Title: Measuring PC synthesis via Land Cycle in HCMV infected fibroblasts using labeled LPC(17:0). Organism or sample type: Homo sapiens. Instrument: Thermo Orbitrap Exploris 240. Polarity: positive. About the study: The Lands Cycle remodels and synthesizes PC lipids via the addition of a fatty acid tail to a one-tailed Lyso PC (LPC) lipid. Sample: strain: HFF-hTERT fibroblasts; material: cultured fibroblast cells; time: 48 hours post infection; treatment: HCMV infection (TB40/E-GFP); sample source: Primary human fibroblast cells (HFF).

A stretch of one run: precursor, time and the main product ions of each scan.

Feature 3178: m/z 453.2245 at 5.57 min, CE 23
<peaks>
55.9034 = 8
60.9433 = 8
67.9846 = 8
221.2209 = 10
262.1693 = 10
422.4154 = 10
453.2241 = 100
</peaks>

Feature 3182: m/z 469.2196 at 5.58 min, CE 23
<peaks>
81.8934 = 8
186.7750 = 9
208.9523 = 10
324.2122 = 9
469.2177 = 100
</peaks>

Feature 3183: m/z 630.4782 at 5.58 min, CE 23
<peaks>
76.9091 = 82
89.0597 = 100
103.0382 = 67
239.9763 = 80
274.8540 = 69
514.2516 = 74
</peaks>

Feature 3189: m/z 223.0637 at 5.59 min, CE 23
<peaks>
59.9235 = 13
77.0159 = 13
129.1358 = 13
223.0637 = 100
</peaks>

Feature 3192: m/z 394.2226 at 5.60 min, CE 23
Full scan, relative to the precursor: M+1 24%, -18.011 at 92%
<peaks>
88.9779 = 74
98.9784 = 61
110.8778 = 65
135.0471 = 56
202.0656 = 100
227.8696 = 55
</peaks>

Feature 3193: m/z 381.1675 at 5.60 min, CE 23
<peaks>
102.9303 = 2
167.1512 = 2
223.1676 = 3
292.1778 = 2
345.3942 = 2
347.6819 = 3
350.2429 = 2
381.1673 = 100
</peaks>

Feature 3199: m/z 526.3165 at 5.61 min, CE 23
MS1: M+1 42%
<peaks>
71.0452 = 92
106.1112 = 100
280.1742 = 83
313.3808 = 85
327.2011 = 95
408.0884 = 91
463.7567 = 86
</peaks>

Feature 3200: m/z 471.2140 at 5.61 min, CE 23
<peaks>
57.9766 = 7
69.0278 = 7
160.1501 = 6
165.9550 = 6
237.1333 = 8
279.9207 = 6
405.3219 = 10
471.2135 = 100
</peaks>

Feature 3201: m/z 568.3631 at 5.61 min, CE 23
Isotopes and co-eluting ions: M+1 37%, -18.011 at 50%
<peaks>
106.0424 = 53
157.0970 = 56
202.0656 = 100
227.1522 = 49
357.1215 = 59
</peaks>

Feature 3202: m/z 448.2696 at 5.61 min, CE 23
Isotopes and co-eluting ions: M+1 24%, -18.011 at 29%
<peaks>
50.0173 = 68
135.1385 = 67
155.0967 = 76
174.1418 = 66
216.2204 = 80
235.9505 = 74
328.7982 = 83
430.1502 = 100
</peaks>

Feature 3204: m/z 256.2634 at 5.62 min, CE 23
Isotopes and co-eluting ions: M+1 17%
<peaks>
256.2633 = 100
</peaks>

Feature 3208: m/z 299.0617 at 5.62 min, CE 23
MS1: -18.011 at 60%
<peaks>
95.0355 = 32
185.1176 = 35
225.1278 = 100
299.0623 = 44
</peaks>

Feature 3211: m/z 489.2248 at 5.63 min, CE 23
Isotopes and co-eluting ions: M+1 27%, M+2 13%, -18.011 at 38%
<peaks>
76.8773 = 3
100.1017 = 2
100.1227 = 2
140.9433 = 3
141.0616 = 2
179.2015 = 3
280.8752 = 3
293.1523 = 3
377.1870 = 5
489.2250 = 100
</peaks>

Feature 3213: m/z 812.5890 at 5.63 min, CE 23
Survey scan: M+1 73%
<peaks>
161.9251 = 13
180.7872 = 14
207.9988 = 46
337.2744 = 14
339.2892 = 100
349.0334 = 12
435.8193 = 13
580.1366 = 15
601.5211 = 20
627.5359 = 18
</peaks>

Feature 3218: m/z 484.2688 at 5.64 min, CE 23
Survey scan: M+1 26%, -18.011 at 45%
<peaks>
61.9912 = 14
79.0390 = 16
89.0598 = 16
121.8347 = 12
133.0859 = 17
228.8325 = 13
428.2888 = 29
484.2748 = 100
</peaks>

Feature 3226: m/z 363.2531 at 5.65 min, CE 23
<peaks>
117.8346 = 55
167.9573 = 58
202.0657 = 100
203.0709 = 51
233.0547 = 88
270.7768 = 60
293.7368 = 54
302.8372 = 59
</peaks>

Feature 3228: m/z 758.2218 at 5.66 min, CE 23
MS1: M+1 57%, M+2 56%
<peaks>
137.1403 = 4
149.0451 = 13
159.0474 = 4
161.0576 = 4
167.0556 = 9
184.0731 = 11
198.8801 = 4
221.0848 = 16
225.0428 = 10
233.8055 = 5
239.0948 = 26
281.0505 = 24
295.1030 = 11
299.0616 = 100
341.0186 = 6
355.0697 = 35
359.0288 = 35
359.2504 = 3
369.1228 = 7
415.0354 = 38
429.0883 = 51
503.1071 = 55
632.4106 = 4
</peaks>

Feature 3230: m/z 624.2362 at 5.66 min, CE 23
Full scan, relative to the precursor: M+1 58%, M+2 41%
<peaks>
82.0255 = 77
86.0014 = 75
116.1223 = 86
238.1885 = 99
239.0942 = 91
244.7440 = 80
394.7602 = 100
601.6558 = 87
</peaks>

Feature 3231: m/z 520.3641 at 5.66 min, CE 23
<peaks>
58.9389 = 85
87.0385 = 97
120.1558 = 88
183.1893 = 79
302.7521 = 84
307.2204 = 100
420.2679 = 87
</peaks>

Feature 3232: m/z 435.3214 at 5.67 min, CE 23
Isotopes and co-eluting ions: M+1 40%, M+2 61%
<peaks>
74.9641 = 36
75.0151 = 36
88.9784 = 41
117.8821 = 37
137.0958 = 43
250.7327 = 41
363.2229 = 38
435.3262 = 100
</peaks>

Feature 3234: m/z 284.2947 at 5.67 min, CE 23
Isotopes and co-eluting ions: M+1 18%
<peaks>
284.2944 = 100
</peaks>

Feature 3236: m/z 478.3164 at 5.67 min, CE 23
<peaks>
53.8207 = 96
59.6548 = 83
69.7471 = 85
73.9996 = 80
95.2136 = 87
102.4718 = 91
124.9087 = 93
182.7208 = 88
191.3664 = 85
206.9989 = 100
215.7051 = 97
</peaks>

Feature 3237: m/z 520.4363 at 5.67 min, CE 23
<peaks>
69.9748 = 80
121.0863 = 94
342.2715 = 100
447.7770 = 88
</peaks>

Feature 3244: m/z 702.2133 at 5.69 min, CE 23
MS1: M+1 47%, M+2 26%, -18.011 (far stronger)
<peaks>
96.9768 = 49
235.9924 = 69
355.0702 = 100
356.0195 = 56
419.2222 = 68
536.4670 = 53
</peaks>

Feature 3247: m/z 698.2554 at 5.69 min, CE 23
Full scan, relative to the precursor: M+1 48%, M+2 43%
<peaks>
204.8515 = 32
221.0844 = 76
239.0952 = 39
295.1038 = 100
299.0597 = 35
316.1604 = 30
369.1217 = 67
411.0938 = 38
634.9232 = 35
</peaks>

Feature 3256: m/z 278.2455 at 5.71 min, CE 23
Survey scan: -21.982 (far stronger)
<peaks>
56.9602 = 12
135.0604 = 10
149.0234 = 100
151.1583 = 15
230.9398 = 11
278.2449 = 81
</peaks>

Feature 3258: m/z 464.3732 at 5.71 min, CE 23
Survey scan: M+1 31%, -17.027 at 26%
<peaks>
78.9058 = 77
81.9570 = 80
159.9934 = 90
163.9999 = 99
173.0175 = 85
226.7784 = 100
264.9531 = 85
462.7034 = 83
</peaks>

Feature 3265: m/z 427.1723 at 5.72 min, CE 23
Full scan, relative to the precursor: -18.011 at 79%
<peaks>
94.9146 = 5
172.0256 = 6
206.2327 = 5
312.3475 = 5
356.8104 = 6
371.2213 = 13
427.1725 = 100
</peaks>

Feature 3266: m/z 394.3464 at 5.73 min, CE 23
<peaks>
72.0294 = 4
74.9738 = 4
97.9805 = 4
219.7832 = 4
310.9002 = 4
351.3454 = 5
394.3472 = 100
</peaks>

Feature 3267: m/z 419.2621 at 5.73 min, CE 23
<peaks>
84.0322 = 100
112.0585 = 75
250.8593 = 92
265.9602 = 69
321.8105 = 73
410.9884 = 89
</peaks>

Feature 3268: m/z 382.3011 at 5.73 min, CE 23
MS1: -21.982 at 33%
<peaks>
95.1229 = 6
252.2188 = 6
330.3654 = 6
331.2212 = 6
335.3878 = 6
336.8102 = 7
382.3011 = 100
</peaks>

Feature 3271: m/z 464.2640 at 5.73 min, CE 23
<peaks>
53.3284 = 100
58.8980 = 74
85.1372 = 92
96.7816 = 93
238.3379 = 88
296.9423 = 87
351.9567 = 84
</peaks>

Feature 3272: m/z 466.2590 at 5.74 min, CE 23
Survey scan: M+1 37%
<peaks>
50.0729 = 97
52.8979 = 87
115.8781 = 78
164.0237 = 91
345.3590 = 88
447.8072 = 100
</peaks>

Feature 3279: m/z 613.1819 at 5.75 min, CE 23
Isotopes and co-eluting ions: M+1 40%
<peaks>
64.9949 = 27
149.8980 = 30
202.0657 = 49
224.1833 = 28
301.0630 = 36
355.0693 = 36
356.0705 = 76
357.0680 = 87
358.0691 = 100
515.9279 = 30
</peaks>

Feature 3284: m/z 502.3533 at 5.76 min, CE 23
<peaks>
174.9911 = 33
192.9510 = 32
269.8065 = 29
299.0627 = 100
357.7594 = 28
415.0377 = 67
</peaks>

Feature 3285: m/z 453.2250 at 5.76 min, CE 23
<peaks>
78.0107 = 9
440.5349 = 9
453.2238 = 100
</peaks>

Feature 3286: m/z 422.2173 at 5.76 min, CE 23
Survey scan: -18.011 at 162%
<peaks>
88.9214 = 71
120.1454 = 79
129.1049 = 66
153.9219 = 65
251.2941 = 100
376.4068 = 73
405.8616 = 75
</peaks>

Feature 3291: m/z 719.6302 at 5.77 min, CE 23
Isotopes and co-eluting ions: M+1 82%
<peaks>
202.0890 = 5
216.1290 = 3
294.1640 = 3
719.6296 = 100
</peaks>

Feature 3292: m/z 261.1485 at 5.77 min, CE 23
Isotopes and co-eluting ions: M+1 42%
<peaks>
51.1664 = 94
54.7345 = 93
58.7068 = 91
61.3221 = 95
81.3066 = 94
94.6300 = 89
97.5369 = 100
103.3881 = 90
117.5478 = 91
117.6520 = 94
146.3910 = 99
170.3303 = 94
</peaks>

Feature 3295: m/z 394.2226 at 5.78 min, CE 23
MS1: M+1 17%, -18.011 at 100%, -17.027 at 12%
<peaks>
72.0272 = 86
98.9039 = 82
127.0040 = 83
148.8450 = 78
218.1016 = 94
297.7676 = 88
333.9810 = 77
363.8140 = 100
</peaks>
